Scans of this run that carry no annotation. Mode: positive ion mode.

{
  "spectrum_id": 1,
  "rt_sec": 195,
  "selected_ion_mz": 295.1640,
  "peakList": [[83.045,70],[85.068,47],[105.069,100],[107.083,47],[109.062,91],[112.895,61],[121.027,45],[121.042,206],[122.103,65],[123.111,48],[127.114,54],[135.114,97],[138.053,57],[139.110,124],[147.116,68],[155.105,65],[159.057,75],[161.066,57],[175.145,65],[190.139,54],[193.130,47],[193.169,65],[207.062,50],[211.130,88],[219.140,66],[229.062,54],[257.188,48],[259.139,126],[272.099,56],[275.195,90],[276.202,48],[277.152,567],[278.158,56],[293.135,68],[293.172,90],[295.163,999]]
}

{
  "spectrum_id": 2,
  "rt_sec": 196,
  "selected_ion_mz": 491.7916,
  "peakList": [[89.061,898],[102.088,208],[124.088,295],[133.084,999],[144.077,516],[155.095,241],[166.092,697],[175.100,228],[177.108,396],[181.087,261],[188.106,315],[207.058,201],[210.105,308],[211.121,208],[217.052,215],[224.054,215],[240.121,248],[243.008,255],[244.061,208],[249.160,288],[254.117,215],[279.121,215],[283.117,241],[295.153,228],[305.133,308],[309.162,429],[363.082,241],[377.158,201],[378.697,201],[403.217,208],[449.161,221],[457.256,215],[477.285,308],[483.281,637],[483.781,369],[484.795,208]]
}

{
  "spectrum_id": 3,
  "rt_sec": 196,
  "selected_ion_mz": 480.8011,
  "peakList": [[89.059,999],[121.068,117],[126.108,86],[133.083,470],[143.100,95],[144.075,278],[166.064,83],[166.091,487],[177.112,665],[188.106,509],[193.124,89],[199.125,114],[210.123,83],[210.995,89],[219.137,117],[221.142,214],[225.015,86],[232.128,290],[243.148,323],[254.143,136],[276.105,153],[283.172,122],[309.199,86],[325.156,89],[365.169,125],[399.104,89],[419.228,128],[441.266,122],[445.050,97],[478.270,228],[479.252,749]]
}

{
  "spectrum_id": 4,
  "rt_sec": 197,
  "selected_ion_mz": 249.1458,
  "peakList": [[122.112,33],[123.115,29],[125.058,34],[125.101,51],[147.059,36],[159.065,45],[164.049,38],[166.121,29],[173.138,45],[176.090,48],[177.003,38],[187.072,23],[188.073,82],[190.088,42],[191.101,30],[195.117,33],[198.088,37],[204.074,34],[205.161,25],[210.965,22],[216.082,37],[236.112,29],[249.146,999]]
}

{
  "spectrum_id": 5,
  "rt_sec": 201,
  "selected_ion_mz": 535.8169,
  "peakList": [[89.060,453],[133.084,654],[135.109,244],[144.077,482],[153.098,252],[155.113,223],[166.092,309],[177.114,877],[181.047,741],[188.102,446],[193.054,288],[239.137,302],[249.109,273],[254.150,575],[267.089,244],[276.150,331],[298.169,532],[309.129,288],[321.651,302],[335.154,352],[347.186,230],[349.068,252],[351.208,237],[369.159,331],[371.112,237],[383.109,295],[389.403,273],[499.224,244],[524.825,345],[525.329,295],[527.306,999],[527.807,956],[533.262,568],[533.308,503]]
}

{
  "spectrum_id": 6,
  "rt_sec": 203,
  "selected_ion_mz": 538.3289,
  "peakList": [[87.043,148],[89.059,801],[90.064,99],[109.100,145],[124.080,194],[127.114,84],[133.085,999],[142.056,84],[147.044,97],[155.103,436],[177.115,634],[190.122,99],[199.121,230],[201.096,205],[202.103,86],[203.087,101],[210.096,84],[221.138,365],[229.073,139],[243.154,141],[243.183,76],[247.031,95],[247.086,457],[265.094,154],[276.154,89],[278.147,150],[309.194,139],[346.184,133],[363.119,78],[365.163,88],[365.200,86],[401.186,93],[403.143,95],[419.197,112],[535.286,280],[536.289,171]]
}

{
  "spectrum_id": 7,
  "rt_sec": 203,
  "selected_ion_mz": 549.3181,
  "peakList": [[89.060,410],[113.056,78],[133.086,999],[144.075,301],[166.091,299],[177.113,747],[178.114,109],[188.104,631],[210.117,380],[221.136,240],[232.132,343],[243.166,118],[250.148,80],[254.144,160],[265.128,86],[276.161,128],[279.161,112],[289.117,80],[295.085,116],[305.135,78],[310.167,84],[323.182,93],[349.204,82],[355.178,109],[379.099,103],[397.259,103],[455.661,86],[457.174,84],[545.784,126],[546.279,112],[547.296,132]]
}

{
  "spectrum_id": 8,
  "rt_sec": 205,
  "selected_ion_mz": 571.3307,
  "peakList": [[89.061,326],[99.047,57],[117.091,60],[123.078,50],[133.086,743],[135.077,46],[144.077,156],[166.090,206],[177.111,321],[179.073,50],[181.084,70],[183.094,51],[184.072,999],[185.081,62],[188.102,166],[210.115,341],[219.105,56],[221.141,148],[232.130,100],[241.137,49],[243.148,67],[251.178,55],[254.140,64],[276.154,102],[277.159,48],[357.120,70],[363.183,55],[400.235,55],[435.200,51],[484.179,56],[516.332,50],[547.331,56],[568.290,73],[568.366,48],[568.868,66],[569.301,170]]
}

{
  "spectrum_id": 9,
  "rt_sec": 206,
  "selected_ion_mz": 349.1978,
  "peakList": [[83.048,24],[109.063,32],[109.109,26],[125.061,36],[147.051,30],[147.115,26],[151.074,51],[151.112,24],[167.112,42],[183.033,31],[189.110,25],[191.109,41],[192.074,25],[202.087,30],[207.094,24],[209.079,68],[215.135,34],[230.129,22],[231.138,24],[249.112,36],[260.052,22],[263.080,29],[269.117,25],[280.130,23],[299.193,22],[309.095,24],[313.159,57],[319.149,30],[332.182,22],[333.197,28],[337.127,23],[343.169,29],[347.161,51],[347.189,74],[347.234,35],[349.199,999]]
}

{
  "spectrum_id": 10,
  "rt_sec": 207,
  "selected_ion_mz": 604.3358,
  "peakList": [[89.060,31],[123.042,26],[133.085,58],[165.058,21],[166.087,50],[175.075,20],[177.110,40],[181.049,41],[188.110,32],[207.100,19],[232.122,22],[254.146,35],[261.128,21],[263.127,21],[265.163,24],[274.167,21],[283.169,34],[342.193,28],[349.201,25],[351.210,32],[361.200,20],[371.209,28],[429.172,24],[432.184,21],[449.245,21],[483.782,24],[573.998,20],[592.034,21],[593.338,81],[593.863,20],[594.335,23],[600.075,20],[601.333,121],[601.835,102],[602.363,69],[604.336,999]]
}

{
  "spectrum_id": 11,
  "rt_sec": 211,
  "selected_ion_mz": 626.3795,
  "peakList": [[89.059,53],[133.086,112],[177.109,78],[184.075,47],[245.936,47],[285.947,33],[290.933,38],[477.004,43],[478.986,33],[540.008,37],[541.010,92],[622.039,63],[623.030,999],[624.037,323],[624.345,40]]
}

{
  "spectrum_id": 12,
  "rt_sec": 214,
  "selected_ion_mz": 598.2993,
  "peakList": [[86.097,38],[124.997,37],[184.072,999],[185.076,61],[299.108,30],[353.187,32],[595.337,142],[596.332,61],[598.299,773]]
}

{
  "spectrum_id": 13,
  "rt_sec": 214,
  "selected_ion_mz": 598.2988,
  "peakList": [[124.999,59],[167.069,31],[184.073,999],[185.075,76],[295.117,31],[299.111,76],[323.183,46],[335.183,35],[481.286,41],[595.347,116],[596.270,32],[596.344,63],[598.298,739]]
}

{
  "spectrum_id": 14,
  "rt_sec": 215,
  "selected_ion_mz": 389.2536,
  "peakList": [[95.084,16],[105.074,20],[123.040,17],[127.105,16],[137.058,30],[138.034,18],[147.040,15],[195.105,26],[205.100,16],[207.148,31],[217.082,27],[218.077,25],[227.064,20],[229.013,17],[241.068,17],[258.133,15],[274.201,27],[289.083,20],[294.109,16],[297.152,17],[305.079,27],[305.153,17],[309.075,16],[315.223,19],[319.096,23],[325.153,19],[329.133,25],[335.178,17],[336.180,27],[337.100,75],[338.108,21],[357.123,19],[366.212,20],[387.147,29],[387.233,382],[389.251,999]]
}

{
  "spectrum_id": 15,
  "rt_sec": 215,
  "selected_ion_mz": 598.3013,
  "peakList": [[123.044,38],[125.000,57],[148.053,48],[165.093,31],[166.058,37],[176.102,30],[179.075,42],[184.072,999],[185.076,93],[199.105,30],[225.054,34],[267.163,39],[269.156,38],[299.103,55],[299.125,51],[337.159,32],[337.201,44],[437.245,46],[479.259,54],[486.119,31],[497.262,31],[595.211,49],[595.265,44],[595.331,159],[595.360,121],[596.356,114],[598.296,381]]
}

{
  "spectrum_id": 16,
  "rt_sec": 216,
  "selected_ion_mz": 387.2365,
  "peakList": [[93.071,30],[95.052,35],[105.071,32],[121.065,34],[127.073,32],[127.125,40],[128.069,37],[149.132,59],[167.077,60],[183.104,64],[208.085,35],[209.073,35],[215.072,39],[215.139,30],[218.070,48],[222.104,31],[252.128,38],[255.145,39],[267.086,38],[279.191,31],[287.052,34],[297.068,34],[301.150,40],[306.194,37],[307.092,36],[309.077,41],[319.092,35],[322.095,32],[323.103,47],[333.168,54],[337.108,39],[351.214,42],[376.116,34],[385.122,35],[385.211,46],[387.235,999]]
}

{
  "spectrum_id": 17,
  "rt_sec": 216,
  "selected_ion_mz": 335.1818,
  "peakList": [[81.071,21],[101.056,30],[105.072,17],[127.105,21],[136.936,22],[141.057,31],[143.096,30],[143.112,27],[147.086,17],[149.993,19],[157.049,44],[165.089,28],[166.079,35],[172.117,24],[176.120,17],[177.124,40],[189.054,20],[191.034,27],[195.095,25],[201.031,22],[205.124,21],[230.121,19],[249.020,19],[255.145,21],[268.128,26],[268.150,27],[275.072,24],[275.094,19],[275.153,38],[290.187,28],[298.170,18],[321.100,22],[333.109,24],[333.173,81],[333.233,23],[335.184,999]]
}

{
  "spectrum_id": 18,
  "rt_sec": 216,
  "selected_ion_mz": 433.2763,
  "peakList": [[97.101,38],[125.105,31],[131.049,30],[147.084,34],[149.057,26],[163.110,26],[167.069,43],[175.077,28],[177.127,27],[178.079,31],[181.048,33],[205.081,29],[207.091,26],[209.115,43],[219.053,54],[235.139,28],[238.148,31],[244.152,26],[249.082,59],[251.126,40],[253.061,29],[267.123,30],[269.133,28],[270.152,31],[273.148,27],[279.195,29],[287.147,52],[315.204,27],[319.182,47],[342.171,26],[398.228,27],[417.237,52],[431.195,48],[431.253,79],[431.296,42],[433.277,999]]
}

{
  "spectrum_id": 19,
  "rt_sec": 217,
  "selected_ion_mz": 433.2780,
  "peakList": [[93.067,17],[97.107,21],[104.071,25],[107.090,18],[109.108,23],[123.039,27],[141.088,18],[147.119,28],[158.998,19],[167.086,20],[167.143,22],[184.081,26],[184.930,17],[193.085,28],[215.074,17],[218.098,23],[231.105,26],[241.118,17],[249.076,21],[268.138,38],[273.148,36],[279.071,18],[303.156,17],[313.668,23],[319.165,23],[347.219,17],[363.204,17],[366.092,17],[369.115,26],[377.235,34],[413.213,18],[417.223,17],[429.372,18],[431.206,43],[431.256,56],[433.276,999]]
}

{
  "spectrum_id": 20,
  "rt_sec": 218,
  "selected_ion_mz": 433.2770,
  "peakList": [[125.063,24],[129.082,21],[141.092,28],[146.077,23],[146.102,21],[165.090,29],[181.049,21],[203.074,30],[205.083,19],[209.082,18],[223.172,20],[232.113,19],[235.169,23],[252.126,18],[267.068,25],[274.112,25],[285.037,20],[287.152,24],[289.148,21],[290.059,20],[303.167,20],[305.151,20],[311.099,19],[341.191,21],[353.397,20],[359.098,34],[377.199,23],[379.250,31],[399.249,26],[405.063,21],[407.087,19],[417.217,25],[431.202,59],[431.246,93],[431.289,29],[433.275,999]]
}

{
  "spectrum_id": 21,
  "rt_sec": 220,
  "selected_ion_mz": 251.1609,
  "peakList": [[83.050,75],[85.064,35],[99.056,46],[108.044,29],[121.103,57],[127.074,38],[127.110,39],[134.102,33],[135.072,33],[145.101,36],[146.039,36],[147.120,50],[149.091,36],[151.069,29],[152.066,31],[153.128,56],[155.046,40],[158.057,32],[159.078,42],[175.116,49],[176.088,38],[179.018,32],[193.125,36],[204.135,32],[205.096,35],[205.154,47],[213.101,45],[224.109,52],[229.078,31],[231.142,42],[233.167,45],[235.175,47],[236.103,36],[241.025,46],[249.150,43],[251.163,999]]
}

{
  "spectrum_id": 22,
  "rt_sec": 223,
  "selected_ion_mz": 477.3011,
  "peakList": [[121.101,56],[125.095,76],[133.065,37],[159.078,40],[163.109,40],[168.087,39],[193.110,57],[197.136,47],[203.146,45],[215.099,55],[221.124,48],[229.070,41],[245.140,60],[245.971,39],[247.165,49],[249.147,97],[251.161,999],[252.163,83],[265.085,59],[267.163,57],[272.154,37],[292.191,45],[303.230,49],[321.169,44],[326.113,39],[360.079,47],[363.177,45],[372.199,39],[380.205,37],[441.211,63],[441.302,61],[443.268,39],[457.159,48],[459.320,39],[475.259,162],[477.302,609]]
}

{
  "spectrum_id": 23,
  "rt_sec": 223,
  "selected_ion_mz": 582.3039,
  "peakList": [[125.005,61],[128.045,61],[145.102,64],[149.093,74],[163.036,57],[174.906,59],[177.121,105],[183.068,77],[184.073,879],[209.113,75],[213.110,72],[235.173,59],[264.147,75],[267.121,81],[272.996,68],[285.014,64],[291.094,68],[307.113,79],[309.168,75],[344.100,63],[351.210,116],[357.161,118],[377.187,96],[378.206,61],[383.149,99],[385.221,59],[415.231,81],[465.279,59],[558.017,59],[578.934,70],[579.352,570],[580.198,79],[580.276,123],[580.316,125],[580.359,337],[582.299,999]]
}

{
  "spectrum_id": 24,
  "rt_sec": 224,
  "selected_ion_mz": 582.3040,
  "peakList": [[86.096,54],[124.996,49],[125.058,57],[125.095,52],[127.079,54],[131.092,54],[165.059,77],[184.073,999],[185.077,67],[197.133,59],[198.108,55],[221.076,49],[249.144,98],[257.266,52],[289.135,64],[325.195,99],[333.220,47],[340.200,55],[341.089,54],[350.200,54],[351.180,61],[352.225,86],[355.276,54],[367.145,62],[415.245,55],[418.747,52],[523.332,55],[561.350,64],[563.321,50],[565.378,76],[579.256,69],[579.301,246],[579.353,518],[579.412,99],[580.358,257],[582.300,476]]
}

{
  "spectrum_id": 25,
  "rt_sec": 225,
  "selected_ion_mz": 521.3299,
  "peakList": [[93.073,45],[99.078,33],[109.064,33],[135.082,37],[155.112,34],[177.095,38],[178.072,38],[178.089,33],[181.048,43],[199.074,34],[203.105,36],[211.110,36],[247.105,36],[251.141,39],[264.178,33],[267.160,78],[279.114,36],[289.142,45],[293.089,33],[305.132,42],[326.132,34],[345.026,48],[345.128,43],[370.282,35],[424.215,36],[439.150,44],[445.163,35],[445.252,33],[468.199,34],[479.137,37],[483.302,37],[518.198,42],[519.245,114],[519.296,248],[519.368,50],[521.327,999]]
}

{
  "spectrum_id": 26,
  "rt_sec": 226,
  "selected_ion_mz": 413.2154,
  "peakList": [[108.091,73],[109.065,63],[111.080,68],[111.119,46],[119.087,46],[137.060,48],[139.091,53],[141.090,53],[146.106,51],[155.096,53],[156.962,48],[185.126,58],[189.111,48],[192.105,58],[197.126,58],[207.115,51],[222.047,58],[227.124,61],[227.172,51],[241.033,48],[252.152,53],[255.129,63],[263.156,54],[275.127,77],[279.141,71],[289.179,56],[295.192,51],[361.239,59],[367.285,49],[382.174,71],[394.235,77],[395.260,49],[396.239,58],[411.200,127],[411.233,101],[413.213,999]]
}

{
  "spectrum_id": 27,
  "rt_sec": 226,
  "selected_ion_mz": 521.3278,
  "peakList": [[93.076,65],[131.070,55],[145.110,88],[149.099,65],[149.135,77],[157.096,63],[167.072,92],[207.071,131],[219.140,57],[242.075,57],[245.139,79],[249.070,53],[251.134,63],[253.134,73],[265.151,82],[273.104,67],[279.133,59],[293.169,84],[322.126,80],[325.111,57],[339.252,61],[356.246,55],[363.186,75],[365.167,88],[375.214,55],[376.194,80],[381.247,69],[440.250,84],[442.223,57],[474.874,77],[487.917,84],[488.284,65],[518.318,92],[519.289,502],[519.406,90],[521.329,999]]
}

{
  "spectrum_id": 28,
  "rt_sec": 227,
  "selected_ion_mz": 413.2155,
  "peakList": [[83.083,38],[111.087,38],[117.072,48],[119.084,42],[121.063,35],[123.042,38],[125.061,52],[139.077,78],[143.105,42],[153.089,76],[169.090,43],[170.053,34],[172.132,38],[184.072,35],[199.106,42],[205.125,61],[209.149,36],[211.114,52],[212.135,43],[217.094,37],[221.050,41],[233.124,37],[243.136,50],[251.155,64],[263.036,35],[313.367,34],[315.086,59],[323.163,58],[350.224,37],[383.178,37],[393.255,68],[397.240,66],[402.195,48],[411.199,109],[411.238,152],[413.213,999]]
}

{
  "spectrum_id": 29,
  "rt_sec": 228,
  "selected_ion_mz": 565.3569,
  "peakList": [[121.100,49],[133.029,56],[147.114,60],[151.069,48],[167.072,71],[184.060,45],[191.065,53],[191.146,59],[192.079,43],[199.118,52],[205.070,88],[208.107,80],[221.140,60],[233.086,55],[251.160,74],[287.090,48],[306.117,46],[317.180,46],[322.099,70],[323.092,62],[325.099,69],[327.189,46],[355.122,66],[400.122,80],[407.204,59],[424.273,53],[503.318,55],[519.164,50],[549.878,52],[562.275,49],[562.314,73],[563.189,76],[563.280,231],[563.324,259],[563.357,404],[565.357,999]]
}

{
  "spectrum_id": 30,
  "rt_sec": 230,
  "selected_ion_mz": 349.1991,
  "peakList": [[83.048,45],[91.054,53],[121.103,41],[123.083,50],[139.115,64],[142.995,46],[155.086,43],[155.107,43],[161.091,41],[163.109,48],[167.960,48],[175.071,164],[177.124,41],[186.094,80],[191.098,46],[193.122,41],[199.101,57],[209.100,64],[217.121,45],[226.997,50],[233.097,61],[247.118,41],[253.105,50],[262.165,53],[291.170,77],[300.143,52],[303.203,41],[305.213,48],[320.161,43],[330.171,57],[331.186,105],[333.198,80],[334.213,75],[347.102,45],[347.183,322],[349.198,999]]
}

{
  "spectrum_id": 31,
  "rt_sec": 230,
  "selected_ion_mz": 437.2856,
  "peakList": [[109.063,18],[110.100,12],[125.101,15],[141.092,21],[143.105,18],[159.118,11],[165.089,14],[209.088,12],[215.139,13],[231.130,12],[247.083,14],[261.021,12],[263.179,12],[269.133,12],[287.102,17],[288.129,14],[293.140,11],[295.155,15],[337.203,14],[338.178,21],[363.207,16],[377.226,16],[377.276,13],[378.235,26],[383.219,20],[390.202,12],[417.219,15],[417.259,40],[419.234,13],[419.278,40],[420.278,22],[434.224,16],[434.281,12],[435.235,318],[435.270,329],[437.286,999]]
}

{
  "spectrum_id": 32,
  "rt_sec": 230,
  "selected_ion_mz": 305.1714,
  "peakList": [[94.068,81],[99.043,186],[109.063,152],[128.081,105],[138.062,71],[139.078,75],[148.987,75],[149.094,91],[155.103,112],[164.052,81],[169.088,81],[171.109,91],[173.077,88],[186.085,71],[189.127,98],[189.159,108],[191.002,81],[199.063,75],[207.054,71],[210.131,112],[219.110,98],[221.123,78],[226.104,112],[228.141,112],[245.152,186],[248.089,102],[265.092,98],[268.198,81],[269.199,78],[271.169,112],[278.172,78],[289.205,91],[292.926,105],[303.123,91],[303.155,122],[305.169,999]]
}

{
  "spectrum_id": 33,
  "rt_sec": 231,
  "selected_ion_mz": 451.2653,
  "peakList": [[105.994,29],[125.098,41],[141.092,27],[151.110,33],[152.048,26],[153.094,37],[175.116,35],[179.136,26],[249.145,40],[251.127,52],[251.158,34],[265.132,26],[303.095,34],[309.165,53],[334.200,32],[335.184,139],[341.202,27],[342.093,28],[346.112,27],[349.204,49],[351.222,26],[369.241,30],[377.204,39],[393.225,57],[394.212,28],[409.174,28],[415.247,26],[431.249,35],[433.258,33],[434.265,39],[436.300,28],[448.295,68],[449.179,47],[449.251,513],[449.293,131],[451.269,999]]
}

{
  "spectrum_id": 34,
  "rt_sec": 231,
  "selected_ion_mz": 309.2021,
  "peakList": [[84.047,71],[107.069,66],[117.071,124],[119.089,85],[121.109,66],[123.118,74],[129.068,114],[131.083,63],[138.099,63],[139.031,69],[143.069,66],[145.015,82],[151.031,63],[159.118,111],[160.084,79],[161.055,69],[163.117,77],[167.149,69],[175.112,82],[197.121,69],[209.110,106],[209.153,122],[210.166,108],[211.138,79],[211.170,69],[228.128,69],[231.173,77],[235.066,74],[245.092,66],[250.151,66],[255.179,87],[275.162,135],[291.197,180],[306.342,82],[307.182,383],[309.204,999]]
}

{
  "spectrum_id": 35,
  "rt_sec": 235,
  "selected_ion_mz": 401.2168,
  "peakList": [[83.087,296],[97.100,117],[101.060,98],[107.085,189],[109.102,88],[111.081,88],[123.080,133],[123.103,101],[125.096,234],[151.088,91],[159.082,150],[167.073,88],[171.106,176],[179.096,91],[188.056,114],[189.112,153],[213.107,114],[222.105,127],[229.150,117],[238.103,127],[240.072,88],[249.158,120],[272.101,137],[299.219,94],[307.071,107],[310.240,94],[327.195,107],[331.133,104],[341.150,101],[351.172,91],[355.174,91],[365.231,117],[383.208,231],[399.227,163],[399.300,172],[401.221,999]]
}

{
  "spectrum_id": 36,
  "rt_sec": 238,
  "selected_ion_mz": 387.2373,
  "peakList": [[83.088,128],[97.101,123],[107.085,85],[111.082,93],[113.054,70],[123.133,78],[125.095,120],[133.103,85],[135.078,75],[145.100,73],[147.119,125],[153.090,85],[155.111,75],[163.112,98],[178.054,78],[183.105,73],[189.112,256],[206.092,105],[209.121,80],[211.038,90],[215.064,80],[217.154,108],[227.137,93],[241.066,98],[249.163,95],[275.208,100],[307.189,103],[309.186,78],[345.157,90],[369.222,93],[369.253,146],[371.209,75],[385.159,90],[385.251,138],[385.277,95],[387.234,999]]
}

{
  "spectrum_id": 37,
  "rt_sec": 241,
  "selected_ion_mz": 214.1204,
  "peakList": [[81.070,106],[107.049,38],[109.104,47],[114.088,54],[114.129,61],[121.078,49],[123.120,59],[131.086,56],[133.100,61],[136.047,56],[143.995,80],[150.047,68],[175.966,47],[192.097,113],[193.095,78],[195.133,99],[196.138,54],[214.121,999]]
}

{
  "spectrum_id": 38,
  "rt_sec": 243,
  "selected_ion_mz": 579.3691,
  "peakList": [[87.046,25],[138.136,25],[145.097,25],[153.096,41],[167.070,29],[169.048,25],[173.094,56],[221.113,30],[251.122,42],[267.110,25],[270.138,33],[279.156,33],[293.171,25],[295.152,32],[298.070,37],[311.078,28],[335.185,33],[337.197,25],[339.139,34],[354.186,31],[363.216,31],[368.073,27],[424.143,25],[435.228,27],[463.256,31],[465.278,74],[505.279,35],[521.310,49],[525.348,32],[541.326,30],[547.325,29],[548.333,31],[567.594,29],[576.314,37],[577.333,288],[579.371,999]]
}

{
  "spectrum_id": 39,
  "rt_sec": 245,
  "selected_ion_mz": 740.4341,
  "peakList": [[93.067,86],[163.072,54],[169.074,75],[177.093,59],[183.100,48],[184.073,999],[185.072,55],[195.069,54],[197.060,52],[211.061,95],[223.091,57],[247.081,50],[278.098,48],[281.112,48],[283.151,54],[293.078,61],[301.091,63],[301.138,50],[315.139,48],[320.148,61],[323.080,61],[342.098,93],[357.136,66],[381.233,61],[385.225,61],[403.202,81],[407.160,50],[411.213,68],[411.233,68],[413.227,61],[415.034,72],[425.199,64],[531.156,54],[684.383,54],[729.362,81],[740.435,362]]
}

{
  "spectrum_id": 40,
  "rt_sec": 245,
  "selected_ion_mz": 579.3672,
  "peakList": [[125.095,82],[149.058,56],[179.077,69],[184.073,67],[190.094,53],[194.885,58],[208.110,55],[253.051,55],[256.142,62],[259.118,56],[265.140,71],[295.153,56],[307.192,73],[321.208,64],[325.101,64],[331.106,75],[338.075,62],[338.107,64],[351.147,62],[377.235,71],[379.208,75],[403.230,69],[405.221,71],[414.206,60],[437.259,113],[439.241,69],[459.287,58],[463.265,187],[465.272,58],[474.251,56],[503.271,62],[523.321,60],[533.254,55],[576.321,87],[577.329,999],[577.407,94]]
}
